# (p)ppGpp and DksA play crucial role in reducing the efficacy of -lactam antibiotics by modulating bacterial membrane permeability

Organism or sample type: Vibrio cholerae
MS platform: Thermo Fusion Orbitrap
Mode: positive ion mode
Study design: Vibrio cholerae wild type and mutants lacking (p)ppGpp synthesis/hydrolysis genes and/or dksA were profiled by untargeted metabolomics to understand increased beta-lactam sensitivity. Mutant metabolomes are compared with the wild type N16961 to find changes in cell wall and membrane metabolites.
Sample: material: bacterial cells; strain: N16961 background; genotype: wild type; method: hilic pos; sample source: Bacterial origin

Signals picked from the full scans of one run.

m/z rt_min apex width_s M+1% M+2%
202.144 4.85 1.4e4 18 - -
693.715 4.85 1.2e4 14 - -
605.806 4.85 1.2e4 14 - -
320.039 4.85 1.1e4 14 - -
643.102 4.85 1.1e4 9 - -
753.012 4.85 1.0e4 9 - -
601.811 4.85 1.0e4 16 - -
183.063 4.85 8.8e3 11 - -
182.118 4.85 8.5e3 27 - -
525.281 4.85 8.2e3 41 - -
136.076 4.85 7.7e3 39 - -
395.987 4.88 8.4e4 16 13 47
360.011 4.88 7.7e4 16 13 15
605.147 4.88 3.7e4 13 - -
380.013 4.88 3.6e4 16 - -
545.850 4.88 3.4e4 16 - -
285.096 4.88 2.9e4 16 - -
567.191 4.88 2.4e4 13 - -
529.876 4.88 2.3e4 18 - -
344.037 4.88 1.9e4 16 - -
417.969 4.88 1.9e4 16 - -
282.083 4.88 1.7e4 14 - -
469.920 4.88 1.7e4 14 - -
547.847 4.88 1.6e4 16 - -
382.011 4.88 1.5e4 14 - -
621.780 4.88 1.4e4 16 - -
423.006 4.88 1.3e4 14 - -
677.741 4.88 1.2e4 13 - -
679.079 4.88 1.2e4 11 - -
531.873 4.88 1.2e4 13 - -
679.738 4.88 9.6e3 14 - -
153.054 4.88 9.2e3 11 - -
419.967 4.88 9.1e3 13 - -
828.941 4.88 8.0e3 7 - -
570.872 4.88 7.3e3 11 - -
156.052 4.88 6.9e3 11 - -
194.165 4.88 6.7e3 13 - -
433.943 4.91 5.9e4 16 13 49
342.152 4.91 3.9e4 14 - -
323.052 4.91 2.4e4 16 - -
527.879 4.91 1.9e4 16 - -
471.917 4.91 1.5e4 14 - -
283.091 4.91 1.4e4 11 - -
695.712 4.91 1.4e4 14 - -
272.099 4.91 1.3e4 14 - -
453.946 4.91 1.2e4 13 - -
509.873 4.91 1.1e4 11 - -
617.785 4.91 1.1e4 13 - -
288.094 4.91 1.0e4 13 - -
270.876 4.91 9.8e3 9 - -
753.671 4.91 9.4e3 9 - -
507.876 4.91 8.4e3 13 - -
452.322 4.91 7.9e3 109 - -
244.111 4.94 5.9e4 16 - -
398.169 4.94 4.9e4 11 - -
227.043 4.94 3.6e4 7 - -
194.946 4.94 3.4e4 11 - -
232.902 4.94 3.0e4 11 - -
436.125 4.94 1.9e4 13 - -
292.858 4.94 1.1e4 7 - -
178.972 4.94 1.1e4 7 - -
189.123 4.94 1.0e4 13 - -
440.723 4.94 8.0e3 7 - -
513.902 4.94 6.8e3 11 - -
297.181 4.97 2.7e4 14 - -
353.147 4.97 1.8e4 14 - -
474.081 4.97 1.0e4 9 - -
374.229 4.97 8.0e3 11 - -
420.151 4.97 6.3e3 7 - -
297.058 5.00 3.2e4 209 - -
315.192 5.00 2.2e4 13 - -
146.118 5.00 1.9e4 14 - -
192.040 5.00 1.4e4 16 - -
264.253 5.00 7.1e3 23 - -
472.577 5.03 2.5e4 96 - -
378.675 5.03 1.9e4 21 - -
634.418 5.03 1.4e4 20 - -
616.447 5.03 1.2e4 18 - -
636.416 5.03 1.2e4 85 - -
694.374 5.03 1.1e4 16 - -
192.175 5.03 1.1e4 109 - -
548.506 5.03 9.9e3 16 - -
137.107 5.03 8.4e3 46 - -
696.371 5.03 8.2e3 11 - -
517.143 5.06 8.4e4 9 27 -
166.123 5.06 5.2e4 7 - -
396.647 5.06 4.6e4 93 - -
544.512 5.06 2.9e4 18 - -
184.072 5.06 1.7e4 9 - -
122.097 5.06 1.6e4 11 - -
558.488 5.06 1.6e4 20 - -
618.444 5.06 1.5e4 20 - -
482.559 5.06 1.5e4 21 - -
528.538 5.06 1.4e4 18 - -
501.169 5.06 1.3e4 7 - -
602.470 5.06 1.2e4 14 - -
692.377 5.06 1.2e4 16 - -
456.602 5.06 1.2e4 39 - -
530.535 5.06 1.1e4 18 - -
331.198 5.06 1.0e4 9 - -
